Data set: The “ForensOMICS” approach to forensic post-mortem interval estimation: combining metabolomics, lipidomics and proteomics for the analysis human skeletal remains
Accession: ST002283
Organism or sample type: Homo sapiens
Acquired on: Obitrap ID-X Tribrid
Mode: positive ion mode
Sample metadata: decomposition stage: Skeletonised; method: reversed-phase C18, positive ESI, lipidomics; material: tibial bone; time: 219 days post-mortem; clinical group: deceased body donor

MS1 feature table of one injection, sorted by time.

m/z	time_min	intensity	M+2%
859.1022	8.24	2.8e5	-
598.4881	8.24	2.7e5	-
531.3865	8.24	2.5e5	-
596.5084	8.24	2.5e5	-
727.5257	8.24	2.4e5	-
745.5856	8.24	2.2e5	-
908.6487	8.24	2.2e5	-
825.6525	8.24	2.2e5	-
931.6346	8.24	2.2e5	-
707.4904	8.24	2.2e5	-
511.4392	8.24	2.0e5	-
686.5041	8.24	1.9e5	-
1038.7758	8.24	1.9e5	-
946.6533	8.24	1.9e5	-
685.5646	8.24	1.9e5	-
549.5340	8.24	1.8e5	-
646.4990	8.24	1.7e5	-
642.5138	8.24	1.6e5	-
710.5500	8.25	2.5e5	-
854.6711	8.26	1.6e5	-
665.7955	8.28	3.3e5	-
564.5343	8.28	3.3e5	-
378.3308	8.28	2.2e5	-
572.9327	8.28	2.0e5	-
742.6342	8.28	1.9e5	-
607.0943	8.29	6.8e5	-
592.7534	8.29	6.6e5	-
568.4003	8.29	5.3e5	-
880.6134	8.29	4.5e5	-
614.4471	8.29	4.5e5	-
865.5949	8.29	4.3e5	-
651.4551	8.29	3.9e5	-
586.5165	8.29	3.1e5	-
624.9565	8.29	3.1e5	-
910.1223	8.29	3.1e5	-
608.5609	8.29	3.1e5	-
533.5393	8.29	3.0e5	-
497.3880	8.29	2.5e5	-
749.5386	8.29	2.3e5	-
1170.8548	8.29	2.2e5	-
